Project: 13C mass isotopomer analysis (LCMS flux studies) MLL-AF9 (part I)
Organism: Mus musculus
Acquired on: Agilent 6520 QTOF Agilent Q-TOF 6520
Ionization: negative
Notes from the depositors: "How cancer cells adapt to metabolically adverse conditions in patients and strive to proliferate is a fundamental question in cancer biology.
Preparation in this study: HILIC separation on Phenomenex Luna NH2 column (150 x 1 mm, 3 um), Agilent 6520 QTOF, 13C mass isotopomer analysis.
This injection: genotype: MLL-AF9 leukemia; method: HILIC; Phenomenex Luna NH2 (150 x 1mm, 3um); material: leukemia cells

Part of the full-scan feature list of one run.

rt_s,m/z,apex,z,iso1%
1011,325.031,2.9e3,1,29
1011,260.917,2.6e3,-,-
1011,442.134,2.5e3,-,-
1011,345.089,2.4e3,-,-
1011,515.281,1.6e3,1,34
1011,319.078,1.6e3,-,-
1011,521.108,1.3e3,-,-
1011,329.092,1.3e3,-,-
1012,331.101,1.5e3,-,-
1013,249.032,2.8e3,-,-
1013,319.083,1.7e3,-,-
1013,331.917,1.7e3,-,-
1013,472.243,1.3e3,-,-
1013,261.055,1.2e3,-,-
1015,119.035,2.5e3,-,-
1016,425.018,3.2e3,1,29
1016,445.014,2.9e3,1,25
1016,351.052,2.4e3,-,-
1017,425.015,3.4e3,1,27
1017,350.049,3.2e3,-,-
1017,425.088,2.9e3,-,-
1017,420.970,2.8e3,1,23
1017,195.032,2.1e3,-,-
1017,407.001,1.9e3,-,-
1017,135.031,1.6e3,-,-
1017,482.972,1.5e3,-,-
1017,695.086,1.3e3,1,45
1017,353.003,1.3e3,-,-
1017,192.957,1.3e3,-,-
1018,384.995,5.3e3,1,20
1018,85.029,4.3e3,-,-
1018,372.970,3.5e3,-,-
1018,369.020,2.5e3,-,-
1018,404.997,2.3e3,1,24
1018,189.038,1.5e3,-,-
1019,87.009,3.9e3,-,-
1019,154.997,2.7e3,-,-
1021,410.082,2.1e3,-,-
1022,404.130,1.9e3,-,-
1022,489.270,1.3e3,-,-
1023,170.044,2.4e3,-,-
1023,160.043,1.7e3,-,-
1023,663.051,1.5e3,-,-
1024,82.066,3.7e3,-,-
1025,249.029,3.5e3,-,-
1025,143.106,1.8e3,-,-
1026,501.263,1.7e3,-,-
1026,324.023,1.3e3,-,-
1027,346.061,1.5e3,-,-
1027,290.968,1.3e3,-,-
1028,131.034,3.7e3,-,-
1028,189.041,2.3e3,-,-
1028,113.020,2.0e3,-,-
1029,119.032,1.8e3,-,-
1029,997.013,1.3e3,-,-
1030,472.245,2.0e3,-,-
1031,621.036,4.5e3,1,21
1031,261.052,1.3e3,-,-
1031,520.113,1.3e3,-,-
1031,237.003,1.2e3,-,-
1031,272.088,1.2e3,-,-
1033,443.131,3.7e3,-,-
1033,442.133,2.7e3,-,-
1033,288.064,1.8e3,-,-
1033,389.121,1.5e3,-,-
1034,325.031,3.7e3,-,-
1034,452.091,1.3e3,-,-
1034,330.076,1.3e3,-,-
1035,501.263,1.9e3,-,-
1035,390.129,1.5e3,-,-
1036,276.931,3.0e3,-,-
1036,271.999,1.6e3,-,-
1037,402.996,2.4e3,-,-
1037,207.070,1.5e3,-,-
1037,344.034,1.4e3,-,-
1037,517.270,1.3e3,-,-
1038,616.982,2.6e3,1,17
1038,529.286,2.1e3,-,-
1038,970.474,1.4e3,1,40
1038,415.178,1.2e3,-,-
1039,207.067,1.7e3,-,-
1039,248.039,1.3e3,-,-
1039,764.051,1.2e3,-,-
1040,620.019,5.1e3,-,-
1040,503.272,2.7e3,-,-
1040,780.024,2.2e3,1,24
1041,345.089,3.6e3,-,-
1041,128.036,1.3e3,-,-
1042,117.018,1.7e3,-,-
1042,330.081,1.7e3,-,-
1042,527.277,1.4e3,-,-
1043,283.263,1.9e3,1,27
1043,652.306,1.7e3,2,84
1043,458.220,1.3e3,-,-
1044,519.109,2.3e3,-,-
1044,271.153,2.1e3,-,-
1044,276.047,1.3e3,-,-
1044,198.954,1.3e3,-,-
1045,347.083,1.6e3,-,-
1046,489.272,2.1e3,-,-
